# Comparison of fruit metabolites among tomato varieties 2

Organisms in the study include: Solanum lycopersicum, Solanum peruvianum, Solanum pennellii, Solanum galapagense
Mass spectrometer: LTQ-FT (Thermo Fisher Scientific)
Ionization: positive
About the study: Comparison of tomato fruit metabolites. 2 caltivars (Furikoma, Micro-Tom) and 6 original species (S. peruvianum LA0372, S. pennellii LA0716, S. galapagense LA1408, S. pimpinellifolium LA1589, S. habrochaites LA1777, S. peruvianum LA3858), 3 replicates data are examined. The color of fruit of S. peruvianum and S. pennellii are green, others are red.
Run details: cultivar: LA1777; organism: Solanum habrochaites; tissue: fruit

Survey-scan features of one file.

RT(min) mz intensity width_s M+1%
16.84 235.181 3.0e5 13 15
17.00 378.035 3.4e5 14 14
17.03 689.229 1.8e6 10 30
17.03 345.118 3.1e5 10 11
17.03 1033.347 2.1e5 8 50
17.03 706.258 2.0e5 10 30
17.03 507.172 1.3e5 10 -
17.03 362.145 1.2e5 12 -
17.07 376.038 3.6e5 43 -
17.10 554.187 1.2e5 10 -
17.10 174.149 7.8e4 8 -
17.16 469.245 8.1e4 8 -
17.24 378.035 3.5e5 36 -
17.24 967.413 9.3e4 11 52
17.27 717.262 5.1e5 8 31
17.27 734.289 2.9e5 8 30
17.27 376.161 2.7e5 11 -
17.27 521.188 1.8e5 8 -
17.27 359.134 1.5e5 8 15
17.27 555.208 1.3e5 8 -
17.30 701.230 1.1e5 6 -
17.34 343.102 3.4e5 8 -
17.34 235.181 3.1e5 32 -
17.44 612.192 1.1e5 7 -
17.50 327.108 7.5e4 9 -
17.50 344.134 7.1e4 7 -
17.62 469.245 7.8e4 11 24
17.68 810.415 2.0e5 33 86
17.68 300.108 9.5e4 9 -
17.68 554.187 8.3e4 14 23
17.86 355.102 5.9e6 10 1
17.86 356.106 7.8e5 10 6
17.86 726.226 1.1e5 10 31
17.86 372.130 1.0e5 11 -
17.86 709.200 9.9e4 8 25
17.88 355.098 5.1e5 13 31
17.88 504.271 3.4e5 8 22
17.91 378.035 3.7e5 50 -
17.96 235.181 3.1e5 7 13
18.02 374.145 1.0e5 7 -
18.14 415.124 1.5e5 10 19
18.28 447.186 1.1e5 8 -
18.34 235.181 3.2e5 27 -
18.38 429.212 7.4e4 6 -
18.41 365.181 7.0e4 6 -
18.44 235.181 3.2e5 10 -
18.44 635.808 1.4e5 8 62
18.44 814.460 1.3e5 8 -
18.58 235.181 3.4e5 15 -
18.58 355.103 2.5e5 10 -
18.58 697.199 1.6e5 14 33
18.58 236.091 7.0e4 6 28
18.61 445.135 4.6e5 10 20
18.61 373.114 2.0e5 8 -
18.61 445.129 7.0e4 10 17
18.64 713.230 8.9e5 8 35
18.64 236.092 2.2e5 8 9
18.64 357.119 1.3e5 8 -
18.64 374.145 8.5e4 8 -
18.68 387.202 4.8e5 8 17
18.68 195.065 1.3e5 8 -
18.71 378.035 3.6e5 23 -
18.74 594.140 7.6e4 8 -
18.80 432.150 1.3e5 8 -
18.83 447.150 1.6e5 8 18
18.90 235.181 3.3e5 20 -
18.96 569.188 2.1e5 7 -
18.99 486.197 1.4e6 9 20
18.99 486.190 2.0e5 9 21
18.99 503.225 1.1e5 9 21
19.02 627.156 2.0e6 9 26
19.02 627.144 2.5e5 9 25
19.05 743.205 6.5e5 7 36
19.08 612.194 1.4e5 8 -
19.11 417.176 1.7e5 8 20
19.11 434.202 6.7e4 8 -
19.22 591.265 7.9e4 10 -
19.25 543.227 1.6e5 9 29
19.28 235.181 3.0e5 9 -
19.34 612.192 3.1e5 7 27
19.40 378.035 3.6e5 35 16
19.46 543.227 1.4e5 7 28
19.49 445.135 2.6e5 7 17
19.55 635.808 5.8e5 7 69
19.55 814.460 5.3e5 7 44
19.55 235.181 3.5e5 39 13
19.55 1270.614 2.5e5 7 69
19.55 635.796 7.5e4 7 62
19.58 502.291 6.6e5 7 24
19.58 669.204 9.4e4 9 -
19.58 502.284 9.2e4 7 28
19.67 533.260 1.7e5 8 21
19.70 457.156 6.8e5 8 17
19.70 638.267 2.3e5 8 24
19.70 325.113 1.1e5 9 -
19.70 475.167 9.8e4 8 -
19.70 457.150 9.7e4 10 21
19.74 378.035 3.9e5 34 -
19.74 339.108 1.1e5 6 -
19.77 456.187 1.5e5 8 17
19.80 235.181 3.4e5 23 13
19.80 611.162 3.0e5 8 25
19.80 534.784 2.9e5 8 59
19.80 727.210 2.0e5 8 -
19.80 612.412 1.9e5 8 -
19.80 543.297 1.6e5 6 -
19.80 1068.563 8.8e4 6 -
19.80 431.229 7.9e4 8 -
19.83 641.172 1.4e5 6 -
19.83 142.098 7.2e4 19 -
19.93 347.134 7.8e4 8 -
19.93 757.221 7.4e4 11 -
19.93 525.778 7.0e4 8 -
20.00 597.145 3.2e5 9 32
20.03 532.222 1.5e5 9 28
20.03 380.033 1.1e5 59 -
20.06 504.281 1.1e5 7 -
20.09 575.271 1.2e5 7 -
20.12 611.161 1.3e6 7 28
20.12 611.150 1.7e5 7 25
20.15 431.228 9.5e5 9 23
20.15 525.779 2.1e5 8 58
20.15 1050.555 2.0e5 8 48
20.15 431.223 1.6e5 9 21
20.15 594.402 1.5e5 8 36
20.15 448.255 1.1e5 9 21
20.15 861.454 1.0e5 8 -
20.15 142.098 7.4e4 53 -
20.18 235.181 3.1e5 9 -
20.21 533.260 1.7e5 9 18
20.24 369.118 9.0e4 7 -
20.27 450.139 1.3e6 8 21
20.27 235.181 3.4e5 17 -
20.27 369.118 1.0e5 6 -
20.29 450.134 1.4e5 10 34
20.38 476.192 1.9e5 7 21
20.41 503.192 1.4e5 9 -
20.47 378.035 3.6e5 32 -
20.50 517.192 1.8e5 7 21
20.56 525.778 3.6e5 8 50
20.56 594.401 2.8e5 8 34
20.56 1050.551 2.0e5 8 51
20.56 534.292 6.9e4 6 -
20.60 235.181 3.5e5 26 -
20.66 554.781 2.9e5 7 53
20.66 652.407 2.4e5 5 -
20.66 1108.558 2.3e5 7 52
20.72 378.035 3.9e5 27 14
20.72 376.038 3.9e5 220 -
20.75 235.181 3.9e5 19 -
20.79 325.113 1.3e5 8 -
20.79 506.224 7.1e4 10 -
20.82 378.036 3.5e5 8 2
20.82 499.218 2.9e5 8 20
20.82 481.207 1.5e5 8 -
20.82 678.298 8.3e4 8 -
20.88 581.151 4.5e5 8 30
20.88 431.228 1.1e5 11 24
20.88 581.141 7.3e4 8 26
20.92 737.325 1.3e5 11 32
20.92 448.124 7.8e4 8 -
20.98 324.145 2.6e5 7 15
21.00 611.162 1.9e5 8 -
21.00 142.098 6.7e4 6 -
21.03 1030.525 1.2e6 6 50
21.03 574.375 4.5e5 6 31
21.03 515.766 3.4e5 6 55
21.03 1062.554 2.2e5 8 47
21.03 1030.492 1.6e5 6 51
21.06 465.103 6.4e5 8 20
21.06 465.097 9.5e4 8 23
21.06 142.098 7.1e4 19 -
21.11 235.181 3.7e5 18 13
21.11 595.167 1.3e5 7 -
21.14 378.036 3.6e5 20 -
21.14 757.330 1.3e5 7 31
21.14 429.212 7.0e4 10 -
21.17 499.218 2.7e5 7 21
21.17 661.272 1.1e5 11 -
21.23 517.275 5.2e5 13 102
21.23 457.156 2.0e5 13 18
21.23 625.179 1.7e5 7 -
21.23 380.035 9.3e4 12 -
21.23 525.287 8.7e4 10 83
21.26 577.393 3.0e5 11 15
21.26 576.381 1.8e5 11 26
21.26 738.450 1.6e5 10 48
21.26 625.186 1.6e5 7 -
21.26 435.746 8.0e4 11 -
21.28 1032.549 1.2e7 6 52
21.28 576.394 3.5e6 6 34
21.28 516.776 2.9e6 8 18
21.28 688.704 9.8e5 6 117
21.28 609.290 2.2e5 10 -
21.28 517.775 1.1e5 10 90
21.28 900.511 1.1e5 6 -
21.28 689.362 1.1e5 6 -
21.28 450.756 9.3e4 6 -
21.28 870.488 7.1e4 11 -
21.31 1032.574 2.9e5 11 88
